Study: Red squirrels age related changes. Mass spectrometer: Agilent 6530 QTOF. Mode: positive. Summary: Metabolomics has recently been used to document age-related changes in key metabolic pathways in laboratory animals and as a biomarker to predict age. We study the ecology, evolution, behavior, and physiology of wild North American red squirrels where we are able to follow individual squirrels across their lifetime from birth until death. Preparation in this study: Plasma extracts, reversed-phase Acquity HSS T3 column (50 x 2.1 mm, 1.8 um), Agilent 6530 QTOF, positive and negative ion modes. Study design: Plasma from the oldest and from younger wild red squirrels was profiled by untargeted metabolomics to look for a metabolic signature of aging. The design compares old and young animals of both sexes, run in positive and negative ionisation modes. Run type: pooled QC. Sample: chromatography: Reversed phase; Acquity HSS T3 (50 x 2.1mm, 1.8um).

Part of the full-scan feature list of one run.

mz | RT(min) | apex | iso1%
866.540 | 22.75 | 2.4e3 | 66
542.324 | 22.76 | 1.3e4 | -
556.365 | 22.76 | 1.2e4 | 35
698.438 | 22.76 | 1.0e4 | -
604.312 | 22.76 | 9.0e3 | 44
263.236 | 22.76 | 8.8e3 | 22
309.240 | 22.76 | 8.2e3 | -
842.553 | 22.76 | 8.0e3 | 56
520.341 | 22.76 | 7.2e3 | 40
545.353 | 22.76 | 7.0e3 | -
676.454 | 22.76 | 6.8e3 | 53
670.409 | 22.76 | 6.5e3 | 52
532.349 | 22.76 | 5.9e3 | -
629.438 | 22.76 | 5.6e3 | -
556.851 | 22.76 | 5.5e3 | -
285.223 | 22.76 | 4.5e3 | -
570.355 | 22.76 | 3.8e3 | -
566.332 | 22.76 | 3.8e3 | -
569.360 | 22.76 | 3.6e3 | -
313.274 | 22.76 | 3.5e3 | -
719.457 | 22.76 | 3.3e3 | -
691.455 | 22.76 | 2.5e3 | -
851.533 | 22.76 | 2.5e3 | -
565.349 | 22.76 | 2.4e3 | -
362.191 | 22.77 | 1.3e4 | -
376.171 | 22.77 | 9.5e3 | 40
672.420 | 22.77 | 8.7e3 | 47
467.206 | 22.77 | 8.1e3 | 26
434.789 | 22.77 | 6.9e3 | -
330.165 | 22.77 | 6.7e3 | -
732.476 | 22.77 | 5.8e3 | 48
443.314 | 22.77 | 5.6e3 | -
704.447 | 22.77 | 5.1e3 | 52
868.560 | 22.77 | 4.9e3 | 65
271.242 | 22.77 | 4.8e3 | -
650.438 | 22.77 | 4.4e3 | 64
610.406 | 22.77 | 4.2e3 | -
700.450 | 22.77 | 3.7e3 | -
648.427 | 22.77 | 3.6e3 | -
630.327 | 22.77 | 3.6e3 | -
630.430 | 22.77 | 3.5e3 | -
611.410 | 22.77 | 3.4e3 | -
874.577 | 22.77 | 3.4e3 | -
283.261 | 22.77 | 2.9e3 | -
883.536 | 22.77 | 2.8e3 | -
449.222 | 22.77 | 2.8e3 | -
674.436 | 22.77 | 2.4e3 | -
335.167 | 22.78 | 1.2e4 | 28
622.388 | 22.78 | 1.1e4 | -
389.271 | 22.78 | 9.5e3 | -
631.451 | 22.78 | 7.9e3 | -
341.163 | 22.78 | 5.7e3 | 21
363.193 | 22.78 | 5.5e3 | 38
294.670 | 22.78 | 5.2e3 | -
360.219 | 22.78 | 3.9e3 | -
632.444 | 22.78 | 3.8e3 | -
334.170 | 22.78 | 3.7e3 | -
475.335 | 22.78 | 3.7e3 | -
479.341 | 22.78 | 3.7e3 | -
703.437 | 22.78 | 3.4e3 | -
377.296 | 22.78 | 2.7e3 | -
613.434 | 22.78 | 2.6e3 | -
477.354 | 22.79 | 9.5e3 | 35
160.101 | 22.79 | 6.5e3 | -
467.314 | 22.79 | 5.9e3 | -
180.614 | 22.79 | 4.6e3 | -
316.231 | 22.79 | 3.6e3 | -
621.415 | 22.79 | 3.0e3 | -
639.398 | 22.79 | 2.8e3 | -
351.262 | 22.79 | 2.7e3 | -
559.361 | 22.79 | 2.6e3 | -
485.350 | 22.79 | 2.5e3 | -
429.299 | 22.79 | 6.4e3 | -
323.257 | 22.79 | 3.7e3 | -
680.453 | 22.79 | 3.1e3 | -
321.230 | 22.79 | 2.8e3 | -
413.325 | 22.80 | 1.2e4 | 29
428.790 | 22.80 | 1.0e4 | 19
369.298 | 22.80 | 9.8e3 | -
458.342 | 22.80 | 7.1e3 | -
702.436 | 22.80 | 7.0e3 | -
366.190 | 22.80 | 6.7e3 | 38
365.265 | 22.80 | 5.7e3 | 36
765.531 | 22.80 | 3.6e3 | -
680.446 | 22.80 | 3.5e3 | -
627.433 | 22.80 | 3.3e3 | -
809.559 | 22.80 | 2.9e3 | 76
288.233 | 22.80 | 2.6e3 | -
501.376 | 22.81 | 1.3e4 | -
545.400 | 22.81 | 1.2e4 | -
589.429 | 22.81 | 9.6e3 | 41
633.457 | 22.81 | 9.4e3 | 45
677.476 | 22.81 | 6.4e3 | -
817.673 | 22.81 | 6.0e3 | 62
721.504 | 22.81 | 4.7e3 | -
584.470 | 22.81 | 4.1e3 | -
519.440 | 22.81 | 3.4e3 | -
688.453 | 22.81 | 3.2e3 | 57
444.295 | 22.81 | 3.0e3 | -
149.131 | 22.81 | 2.5e3 | -
664.449 | 22.82 | 6.4e3 | -
686.419 | 22.82 | 4.2e3 | -
163.148 | 22.82 | 3.4e3 | -
217.194 | 22.82 | 2.6e3 | -
393.298 | 22.83 | 9.3e3 | 31
718.462 | 22.83 | 7.6e3 | 41
694.463 | 22.83 | 4.7e3 | 56
169.983 | 22.83 | 3.1e3 | -
713.432 | 22.83 | 3.0e3 | 63
392.762 | 22.83 | 2.8e3 | -
716.450 | 22.84 | 7.1e3 | 44
252.642 | 22.84 | 6.4e3 | -
101.964 | 22.84 | 5.6e3 | -
521.340 | 22.84 | 4.3e3 | -
223.169 | 22.84 | 3.5e3 | -
619.316 | 22.84 | 3.4e3 | -
620.325 | 22.84 | 2.5e3 | -
496.342 | 22.84 | 1.4e4 | 37
99.969 | 22.84 | 1.4e4 | -
140.995 | 22.84 | 1.1e4 | -
557.361 | 22.84 | 6.3e3 | 65
633.311 | 22.84 | 6.1e3 | 49
297.658 | 22.84 | 5.7e3 | 44
101.965 | 22.84 | 5.4e3 | -
453.334 | 22.84 | 4.8e3 | -
318.170 | 22.84 | 4.7e3 | -
628.362 | 22.84 | 3.2e3 | -
167.010 | 22.84 | 3.1e3 | -
298.656 | 22.84 | 2.7e3 | -
126.985 | 22.84 | 2.6e3 | -
503.268 | 22.84 | 2.6e3 | -
296.657 | 22.84 | 2.5e3 | -
141.960 | 22.85 | 8.7e3 | -
618.336 | 22.85 | 3.8e3 | -
405.300 | 22.85 | 3.4e3 | -
188.978 | 22.85 | 2.4e3 | -
416.791 | 22.86 | 3.2e3 | -
350.299 | 22.86 | 2.8e3 | -
385.235 | 22.87 | 4.6e3 | -
377.301 | 22.87 | 4.6e3 | -
447.343 | 22.87 | 3.8e3 | -
253.650 | 22.88 | 6.0e3 | -
519.344 | 22.88 | 5.9e3 | -
274.674 | 22.88 | 5.8e3 | 32
598.384 | 22.88 | 5.1e3 | -
868.540 | 22.88 | 4.8e3 | -
854.553 | 22.88 | 4.2e3 | -
543.349 | 22.88 | 4.2e3 | -
576.404 | 22.88 | 3.9e3 | -
464.369 | 22.88 | 3.7e3 | -
402.793 | 22.88 | 3.5e3 | -
853.554 | 22.88 | 3.4e3 | -
361.185 | 22.88 | 3.1e3 | -
489.348 | 22.88 | 3.1e3 | -
605.318 | 22.88 | 3.0e3 | -
752.454 | 22.88 | 2.9e3 | -
339.196 | 22.88 | 2.9e3 | -
662.446 | 22.88 | 2.6e3 | -
928.562 | 22.88 | 2.5e3 | -
834.549 | 22.88 | 2.4e3 | -
386.232 | 22.88 | 2.4e3 | -
379.277 | 22.89 | 1.4e4 | -
363.190 | 22.89 | 1.2e4 | -
503.369 | 22.89 | 1.1e4 | -
356.189 | 22.89 | 1.0e4 | 36
393.220 | 22.89 | 9.8e3 | 28
542.323 | 22.89 | 8.7e3 | -
337.231 | 22.89 | 8.6e3 | -
352.207 | 22.89 | 8.4e3 | -
399.219 | 22.89 | 7.2e3 | 20
844.565 | 22.89 | 7.0e3 | -
301.213 | 22.89 | 6.9e3 | 25
852.540 | 22.89 | 6.7e3 | 46
416.225 | 22.89 | 6.1e3 | -
383.214 | 22.89 | 5.6e3 | -
626.454 | 22.89 | 5.0e3 | -
730.464 | 22.89 | 4.7e3 | -
425.233 | 22.89 | 4.3e3 | -
492.343 | 22.89 | 4.2e3 | -
338.201 | 22.89 | 4.2e3 | -
837.550 | 22.89 | 4.0e3 | -
635.454 | 22.89 | 4.0e3 | -
629.436 | 22.89 | 3.8e3 | -
406.180 | 22.89 | 3.7e3 | -
573.412 | 22.89 | 3.7e3 | -
627.441 | 22.89 | 3.6e3 | -
722.444 | 22.89 | 3.4e3 | -
675.450 | 22.89 | 3.1e3 | -
912.562 | 22.89 | 3.0e3 | -
364.187 | 22.89 | 2.8e3 | -
676.453 | 22.89 | 2.7e3 | 66
636.447 | 22.89 | 2.7e3 | -
313.169 | 22.89 | 2.5e3 | -
884.562 | 22.89 | 2.4e3 | -
515.366 | 22.89 | 2.4e3 | -
284.295 | 22.89 | 1.5e4 | -
351.231 | 22.89 | 1.4e4 | -
345.212 | 22.89 | 1.2e4 | -
353.246 | 22.89 | 1.1e4 | -
369.211 | 22.89 | 9.8e3 | -
375.229 | 22.89 | 9.2e3 | -
523.363 | 22.89 | 8.8e3 | -
341.202 | 22.89 | 7.8e3 | 30
168.614 | 22.89 | 7.1e3 | -
601.447 | 22.89 | 6.3e3 | -
712.451 | 22.89 | 5.9e3 | 60
599.397 | 22.89 | 5.5e3 | -
563.393 | 22.89 | 4.4e3 | -
408.309 | 22.89 | 3.6e3 | -
625.442 | 22.89 | 3.4e3 | -
860.570 | 22.89 | 3.1e3 | -
755.456 | 22.89 | 3.0e3 | 69
421.308 | 22.89 | 2.8e3 | -
710.437 | 22.89 | 2.7e3 | 58
630.414 | 22.89 | 2.7e3 | -
647.446 | 22.89 | 2.6e3 | -
612.424 | 22.89 | 2.5e3 | -
898.577 | 22.89 | 2.4e3 | -
329.242 | 22.89 | 2.4e3 | -
431.315 | 22.90 | 1.3e4 | 23
858.578 | 22.90 | 6.9e3 | -
387.186 | 22.90 | 6.6e3 | -
690.458 | 22.90 | 3.2e3 | 67
554.410 | 22.90 | 2.6e3 | -
330.246 | 22.91 | 3.2e3 | -
185.108 | 22.91 | 2.8e3 | -
543.103 | 22.91 | 2.7e3 | -
603.433 | 22.91 | 2.4e3 | -
573.154 | 22.93 | 2.4e3 | -
161.607 | 22.94 | 4.4e3 | -
577.457 | 22.94 | 4.3e3 | -
57.070 | 22.94 | 4.0e3 | -
563.269 | 22.94 | 3.8e3 | 52
71.086 | 22.94 | 3.3e3 | -
536.404 | 22.94 | 2.6e3 | -
422.790 | 22.94 | 2.4e3 | -
384.207 | 22.95 | 7.5e3 | -
850.535 | 22.95 | 5.5e3 | 49
305.242 | 22.95 | 5.0e3 | -
735.522 | 22.95 | 4.2e3 | -
181.622 | 22.95 | 4.0e3 | -
779.547 | 22.95 | 4.0e3 | -
483.348 | 22.95 | 3.9e3 | -
606.443 | 22.95 | 3.6e3 | -
377.300 | 22.95 | 3.5e3 | -
435.338 | 22.95 | 3.3e3 | -
668.448 | 22.95 | 3.1e3 | -
657.426 | 22.95 | 3.0e3 | -
346.260 | 22.95 | 2.9e3 | -
453.326 | 22.95 | 2.7e3 | -
457.323 | 22.95 | 2.6e3 | -
823.571 | 22.95 | 2.6e3 | -
682.432 | 22.95 | 2.5e3 | -
655.431 | 22.95 | 2.5e3 | -
683.440 | 22.95 | 2.4e3 | -
480.347 | 22.95 | 2.4e3 | -
545.385 | 22.96 | 1.5e4 | -
615.455 | 22.96 | 1.2e4 | 44
544.342 | 22.96 | 1.2e4 | -
367.218 | 22.96 | 1.0e4 | -
549.380 | 22.96 | 9.8e3 | 39
561.384 | 22.96 | 9.7e3 | 35
613.443 | 22.96 | 9.6e3 | -
614.440 | 22.96 | 9.5e3 | -
368.207 | 22.96 | 8.7e3 | -
617.470 | 22.96 | 7.9e3 | 51
451.242 | 22.96 | 7.8e3 | -
625.444 | 22.96 | 7.7e3 | -
631.459 | 22.96 | 7.5e3 | -
337.184 | 22.96 | 7.5e3 | 29
339.285 | 22.96 | 7.2e3 | -
497.356 | 22.96 | 6.9e3 | -
883.770 | 22.96 | 6.7e3 | 60
825.693 | 22.96 | 6.6e3 | 65
410.215 | 22.96 | 6.5e3 | -
691.495 | 22.96 | 6.2e3 | -
519.341 | 22.96 | 6.1e3 | -
495.345 | 22.96 | 5.9e3 | -
837.557 | 22.96 | 5.4e3 | -
832.553 | 22.96 | 5.4e3 | 53
801.693 | 22.96 | 5.1e3 | 49
878.724 | 22.96 | 5.1e3 | 52
607.453 | 22.96 | 5.0e3 | 50
780.548 | 22.96 | 4.9e3 | 51
432.195 | 22.96 | 4.9e3 | -
838.554 | 22.96 | 4.8e3 | 53
808.574 | 22.96 | 4.6e3 | -
870.578 | 22.96 | 4.5e3 | 54
522.359 | 22.96 | 4.5e3 | -
741.544 | 22.96 | 4.0e3 | -
267.268 | 22.96 | 3.7e3 | -
860.552 | 22.96 | 3.6e3 | 50
646.459 | 22.96 | 3.6e3 | -
634.467 | 22.96 | 3.6e3 | -
769.478 | 22.96 | 3.5e3 | -
391.316 | 22.96 | 3.5e3 | -
728.479 | 22.96 | 3.4e3 | 60
619.457 | 22.96 | 3.4e3 | 57
857.753 | 22.96 | 3.3e3 | 75
435.331 | 22.96 | 3.3e3 | -
611.429 | 22.96 | 3.3e3 | -
687.486 | 22.96 | 3.2e3 | 68
645.435 | 22.96 | 3.2e3 | -
744.485 | 22.96 | 3.2e3 | -
551.389 | 22.96 | 3.2e3 | -
459.342 | 22.96 | 3.1e3 | -
626.434 | 22.96 | 3.1e3 | -
543.337 | 22.96 | 3.1e3 | -
507.370 | 22.96 | 3.0e3 | -
521.365 | 22.96 | 3.0e3 | -
641.419 | 22.96 | 3.0e3 | -
669.455 | 22.96 | 3.0e3 | -
572.379 | 22.96 | 3.0e3 | -
692.489 | 22.96 | 2.9e3 | -
851.534 | 22.96 | 2.8e3 | -
167.070 | 22.96 | 2.8e3 | -
782.560 | 22.96 | 2.7e3 | -
481.357 | 22.96 | 2.7e3 | -
445.228 | 22.96 | 2.6e3 | -
591.442 | 22.96 | 2.6e3 | -
592.432 | 22.96 | 2.4e3 | -
683.450 | 22.96 | 2.4e3 | -
828.539 | 22.97 | 1.3e4 | 52
383.313 | 22.97 | 1.1e4 | -
471.362 | 22.97 | 1.1e4 | 27
559.416 | 22.97 | 1.0e4 | -
515.390 | 22.97 | 9.4e3 | -
427.338 | 22.97 | 9.3e3 | -
542.326 | 22.97 | 7.9e3 | -
625.587 | 22.97 | 7.3e3 | 45
806.561 | 22.97 | 6.7e3 | 54
868.557 | 22.97 | 5.6e3 | 52
558.403 | 22.97 | 5.3e3 | -
856.565 | 22.97 | 5.2e3 | 58
854.552 | 22.97 | 5.2e3 | 54
737.462 | 22.97 | 4.0e3 | 58
896.565 | 22.97 | 3.9e3 | 50
445.336 | 22.97 | 3.8e3 | -
451.334 | 22.97 | 3.8e3 | -
810.549 | 22.97 | 3.6e3 | 57
804.548 | 22.97 | 3.4e3 | 54
876.553 | 22.97 | 2.8e3 | -
341.298 | 22.97 | 2.6e3 | -
892.555 | 22.97 | 2.5e3 | -
826.532 | 22.97 | 2.5e3 | -
834.533 | 22.98 | 1.3e4 | 50
337.268 | 22.98 | 1.0e4 | -
813.546 | 22.98 | 8.0e3 | 62
642.379 | 22.98 | 7.6e3 | -
632.346 | 22.98 | 6.4e3 | -
872.591 | 22.98 | 5.2e3 | -
894.564 | 22.98 | 4.0e3 | -
880.567 | 22.98 | 3.6e3 | 64
597.426 | 22.98 | 3.2e3 | -
475.340 | 22.98 | 2.6e3 | -
644.424 | 22.98 | 2.6e3 | -
436.806 | 22.99 | 1.2e4 | 60
883.560 | 22.99 | 3.2e3 | 74
571.876 | 22.99 | 2.9e3 | -
104.107 | 22.99 | 2.4e3 | -
295.679 | 22.99 | 1.1e4 | 30
726.471 | 22.99 | 3.8e3 | 53
304.666 | 22.99 | 2.7e3 | 53
333.280 | 23.00 | 5.5e3 | -
389.201 | 23.00 | 3.8e3 | -
243.211 | 23.01 | 7.6e3 | -
349.273 | 23.01 | 6.5e3 | -
181.121 | 23.01 | 2.9e3 | -
453.339 | 23.01 | 2.9e3 | -
311.282 | 23.01 | 2.5e3 | -
195.137 | 23.01 | 2.4e3 | -
312.222 | 23.02 | 1.2e4 | -
471.349 | 23.02 | 2.9e3 | -
379.287 | 23.03 | 3.1e3 | -
469.360 | 23.04 | 5.7e3 | -
672.434 | 23.04 | 3.1e3 | -
309.212 | 23.05 | 8.0e3 | -
311.294 | 23.05 | 6.8e3 | -
423.310 | 23.05 | 6.7e3 | -
467.211 | 23.05 | 6.3e3 | -
628.414 | 23.05 | 5.4e3 | 72
625.926 | 23.05 | 3.7e3 | -
461.333 | 23.05 | 3.6e3 | -
650.424 | 23.05 | 3.5e3 | 76
629.432 | 23.05 | 3.2e3 | -
547.377 | 23.05 | 3.0e3 | -
175.623 | 23.05 | 2.8e3 | -
370.207 | 23.05 | 2.8e3 | -
412.240 | 23.05 | 2.6e3 | -
335.254 | 23.06 | 8.4e3 | -
606.399 | 23.06 | 6.9e3 | -
584.883 | 23.06 | 5.0e3 | -
581.902 | 23.06 | 4.6e3 | 58
790.556 | 23.06 | 4.5e3 | -
603.916 | 23.06 | 3.7e3 | 86
626.436 | 23.06 | 3.2e3 | 46
619.300 | 23.06 | 2.6e3 | -
144.972 | 23.06 | 2.4e3 | -
367.198 | 23.07 | 1.1e4 | -
562.372 | 23.07 | 8.1e3 | 57
